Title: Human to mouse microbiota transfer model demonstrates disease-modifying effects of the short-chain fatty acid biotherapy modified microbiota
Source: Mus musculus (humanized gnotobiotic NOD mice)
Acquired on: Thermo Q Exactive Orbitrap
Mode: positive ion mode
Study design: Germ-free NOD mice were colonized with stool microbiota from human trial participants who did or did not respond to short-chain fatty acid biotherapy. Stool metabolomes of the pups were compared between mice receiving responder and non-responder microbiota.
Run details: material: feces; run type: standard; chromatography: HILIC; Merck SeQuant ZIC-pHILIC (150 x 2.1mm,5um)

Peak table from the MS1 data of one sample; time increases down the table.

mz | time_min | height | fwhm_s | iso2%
212.128 | 9.83 | 3.4e5 | 7 | -
340.326 | 9.83 | 2.0e5 | 9 | -
274.936 | 9.83 | 1.4e5 | 32 | -
212.176 | 9.83 | 1.2e5 | 23 | -
418.852 | 9.83 | 1.2e5 | 32 | -
255.066 | 9.83 | 1.1e5 | 30 | -
100.112 | 9.85 | 4.5e5 | 21 | -
212.058 | 9.85 | 3.1e5 | 13 | -
313.176 | 9.85 | 1.9e5 | 42 | -
184.145 | 9.85 | 1.6e5 | 24 | -
221.056 | 9.85 | 1.6e5 | 19 | -
170.141 | 9.85 | 1.0e5 | 26 | -
147.984 | 9.85 | 9.1e4 | 16 | -
212.016 | 9.85 | 9.1e4 | 12 | -
192.130 | 9.85 | 9.1e4 | 5 | -
239.128 | 9.87 | 6.1e5 | 866 | -
405.200 | 9.87 | 1.8e5 | 124 | -
172.097 | 9.87 | 1.8e5 | 27 | -
212.138 | 9.87 | 1.6e5 | 11 | -
153.103 | 9.87 | 1.5e5 | 27 | -
245.187 | 9.87 | 1.1e5 | 18 | -
128.082 | 9.87 | 1.1e5 | 15 | -
334.868 | 9.88 | 1.5e5 | 33 | -
227.139 | 9.88 | 1.3e5 | 12 | -
302.306 | 9.88 | 9.7e4 | 22 | -
193.134 | 9.88 | 9.1e4 | 27 | -
262.144 | 9.90 | 1.3e5 | 26 | -
232.574 | 9.90 | 9.8e4 | 14 | -
277.731 | 9.90 | 9.5e4 | 17 | -
310.201 | 9.91 | 9.6e4 | 24 | -
250.052 | 9.93 | 5.8e5 | 26 | -
256.101 | 9.93 | 1.2e5 | 15 | -
498.343 | 9.95 | 9.0e4 | 23 | -
158.118 | 9.96 | 2.1e5 | 16 | -
453.410 | 9.96 | 1.5e5 | 11 | -
132.066 | 9.96 | 1.4e5 | 20 | -
227.199 | 9.96 | 1.3e5 | 9 | -
182.154 | 9.96 | 9.6e4 | 21 | -
342.265 | 9.98 | 1.4e5 | 26 | -
472.380 | 9.98 | 1.2e5 | 9 | -
193.096 | 9.99 | 1.6e5 | 64 | -
542.857 | 9.99 | 1.4e5 | 32 | -
290.885 | 10.01 | 1.8e5 | 37 | -
185.043 | 10.01 | 1.6e5 | 11 | -
225.111 | 10.01 | 1.5e5 | 13 | -
360.182 | 10.01 | 1.3e5 | 11 | -
358.894 | 10.01 | 1.2e5 | 20 | -
710.818 | 10.01 | 1.0e5 | 8 | -
203.128 | 10.03 | 1.5e5 | 12 | -
185.118 | 10.03 | 1.5e5 | 14 | -
476.330 | 10.03 | 1.1e5 | 20 | -
356.857 | 10.03 | 9.7e4 | 31 | -
180.103 | 10.03 | 9.4e4 | 30 | -
480.822 | 10.04 | 1.1e5 | 10 | -
167.082 | 10.04 | 1.1e5 | 23 | -
348.258 | 10.04 | 9.3e4 | 11 | -
232.082 | 10.06 | 1.1e5 | 12 | -
212.014 | 10.06 | 1.1e5 | 18 | -
189.074 | 10.06 | 1.0e5 | 18 | -
212.074 | 10.07 | 3.5e5 | 38 | -
220.155 | 10.07 | 1.7e5 | 12 | -
816.784 | 10.07 | 9.0e4 | 11 | -
884.794 | 10.09 | 1.9e5 | 11 | -
716.830 | 10.11 | 2.2e5 | 51 | -
440.831 | 10.11 | 1.7e5 | 28 | -
216.031 | 10.11 | 1.6e5 | 11 | -
118.065 | 10.11 | 1.1e5 | 37 | -
352.877 | 10.11 | 1.0e5 | 18 | -
564.835 | 10.12 | 1.2e5 | 23 | -
236.191 | 10.12 | 1.0e5 | 21 | -
114.055 | 10.14 | 1.3e5 | 31 | -
226.905 | 10.14 | 1.2e5 | 34 | -
85.168 | 10.14 | 9.4e4 | 5 | -
212.068 | 10.15 | 2.5e5 | 8 | -
144.139 | 10.15 | 2.3e5 | 52 | -
278.213 | 10.15 | 1.9e5 | 28 | -
154.087 | 10.15 | 1.6e5 | 42 | -
452.356 | 10.15 | 1.5e5 | 27 | -
225.144 | 10.15 | 1.2e5 | 25 | -
234.186 | 10.17 | 1.6e5 | 27 | -
157.098 | 10.17 | 1.0e5 | 21 | -
476.330 | 10.17 | 1.0e5 | 5 | -
100.112 | 10.18 | 3.7e5 | 6 | -
446.064 | 10.18 | 2.5e5 | 13 | -
225.197 | 10.18 | 1.4e5 | 42 | -
138.076 | 10.18 | 1.3e5 | 10 | -
87.044 | 10.18 | 9.5e4 | 9 | -
235.689 | 10.20 | 4.1e5 | 35 | -
210.197 | 10.20 | 1.7e5 | 32 | -
381.043 | 10.20 | 1.5e5 | 15 | -
137.046 | 10.20 | 1.5e5 | 16 | -
178.026 | 10.20 | 1.2e5 | 13 | -
277.732 | 10.20 | 1.1e5 | 5 | -
132.965 | 10.20 | 9.0e4 | 8 | -
340.217 | 10.22 | 3.3e5 | 45 | -
133.029 | 10.22 | 2.0e5 | 16 | -
385.050 | 10.22 | 1.8e5 | 16 | -
174.113 | 10.22 | 1.5e5 | 40 | -
552.813 | 10.22 | 1.3e5 | 32 | -
115.087 | 10.22 | 1.0e5 | 8 | -
129.066 | 10.22 | 9.9e4 | 40 | -
341.007 | 10.23 | 7.1e5 | 5 | -
341.155 | 10.23 | 6.3e5 | 10 | -
341.143 | 10.23 | 5.2e5 | 14 | -
277.140 | 10.23 | 2.0e5 | 11 | -
362.023 | 10.23 | 1.7e5 | 51 | -
694.848 | 10.23 | 1.7e5 | 54 | -
123.040 | 10.23 | 1.5e5 | 23 | -
212.177 | 10.23 | 1.4e5 | 8 | -
386.144 | 10.23 | 1.3e5 | 8 | -
172.170 | 10.23 | 1.2e5 | 28 | -
738.813 | 10.23 | 1.2e5 | 9 | -
170.141 | 10.23 | 1.1e5 | 7 | -
89.071 | 10.25 | 3.1e5 | 61 | -
150.092 | 10.25 | 2.0e5 | 32 | -
316.189 | 10.25 | 1.7e5 | 10 | -
87.044 | 10.25 | 1.6e5 | 10 | -
121.050 | 10.25 | 1.5e5 | 11 | -
208.939 | 10.25 | 1.3e5 | 12 | -
111.044 | 10.25 | 1.2e5 | 45 | -
105.074 | 10.25 | 1.1e5 | 36 | -
85.271 | 10.26 | 5.7e5 | 10 | -
100.112 | 10.26 | 2.9e5 | 15 | -
654.830 | 10.26 | 1.9e5 | 29 | -
180.044 | 10.26 | 1.4e5 | 13 | -
129.957 | 10.26 | 1.3e5 | 19 | -
444.150 | 10.28 | 2.6e5 | 13 | -
407.033 | 10.28 | 2.4e5 | 14 | -
366.087 | 10.28 | 1.9e5 | 16 | -
246.134 | 10.28 | 1.4e5 | 9 | -
155.118 | 10.28 | 1.3e5 | 41 | -
135.044 | 10.28 | 1.0e5 | 8 | -
85.522 | 10.28 | 9.1e4 | 12 | -
367.083 | 10.29 | 6.9e5 | 15 | -
380.901 | 10.29 | 5.0e5 | 290 | -
123.044 | 10.29 | 4.0e5 | 17 | -
198.088 | 10.29 | 2.6e5 | 11 | -
173.129 | 10.29 | 1.7e5 | 26 | -
379.238 | 10.29 | 1.4e5 | 12 | -
193.135 | 10.29 | 1.2e5 | 27 | -
341.121 | 10.31 | 7.1e5 | 14 | -
341.031 | 10.31 | 6.2e5 | 15 | -
220.134 | 10.31 | 2.4e5 | 49 | -
85.029 | 10.31 | 2.3e5 | 16 | -
212.068 | 10.31 | 2.2e5 | 9 | -
359.116 | 10.31 | 2.1e5 | 11 | -
85.026 | 10.31 | 1.4e5 | 19 | -
118.050 | 10.31 | 1.2e5 | 30 | -
444.065 | 10.33 | 2.7e5 | 17 | -
90.091 | 10.33 | 2.3e5 | 82 | -
373.259 | 10.33 | 1.6e5 | 13 | -
292.877 | 10.33 | 1.6e5 | 57 | -
153.103 | 10.33 | 1.4e5 | 67 | -
542.857 | 10.33 | 1.2e5 | 15 | -
173.081 | 10.33 | 1.2e5 | 27 | -
240.132 | 10.33 | 1.2e5 | 14 | -
136.022 | 10.34 | 2.2e5 | 33 | -
290.885 | 10.34 | 1.8e5 | 30 | -
225.144 | 10.34 | 1.7e5 | 7 | -
85.168 | 10.34 | 9.6e4 | 8 | -
212.013 | 10.34 | 9.4e4 | 10 | -
146.082 | 10.36 | 1.9e5 | 24 | -
199.217 | 10.36 | 1.9e5 | 63 | -
365.207 | 10.36 | 1.8e5 | 8 | -
546.796 | 10.36 | 1.5e5 | 28 | -
203.108 | 10.36 | 1.4e5 | 14 | -
343.154 | 10.36 | 1.4e5 | 64 | -
244.191 | 10.36 | 1.0e5 | 21 | -
341.019 | 10.37 | 4.3e5 | 14 | -
380.047 | 10.37 | 4.1e5 | 21 | -
341.168 | 10.37 | 3.6e5 | 6 | -
440.830 | 10.37 | 1.5e5 | 28 | -
192.148 | 10.37 | 1.3e5 | 6 | -
441.121 | 10.39 | 2.4e5 | 13 | -
213.178 | 10.39 | 1.5e5 | 42 | -
778.831 | 10.39 | 1.3e5 | 72 | -
132.965 | 10.39 | 1.2e5 | 29 | -
610.866 | 10.40 | 2.3e5 | 78 | -
732.801 | 10.40 | 1.2e5 | 6 | -
414.851 | 10.40 | 1.2e5 | 7 | -
401.248 | 10.42 | 9.7e4 | 10 | -
144.102 | 10.43 | 1.6e5 | 11 | -
183.066 | 10.43 | 1.2e5 | 12 | -
312.129 | 10.43 | 1.2e5 | 10 | -
193.088 | 10.43 | 1.2e5 | 7 | -
198.186 | 10.43 | 1.1e5 | 20 | -
195.066 | 10.43 | 9.5e4 | 14 | -
210.115 | 10.45 | 4.3e5 | 9 | -
145.085 | 10.45 | 1.6e5 | 36 | -
316.189 | 10.45 | 1.5e5 | 22 | -
453.278 | 10.45 | 1.4e5 | 5 | -
884.794 | 10.47 | 1.5e5 | 30 | -
564.836 | 10.47 | 1.2e5 | 26 | -
227.139 | 10.47 | 1.1e5 | 10 | -
180.103 | 10.47 | 1.1e5 | 18 | -
296.114 | 10.48 | 5.3e5 | 15 | -
135.121 | 10.48 | 1.2e5 | 11 | -
111.056 | 10.50 | 1.3e5 | 21 | -
139.039 | 10.50 | 1.2e5 | 25 | -
212.180 | 10.50 | 1.2e5 | 21 | -
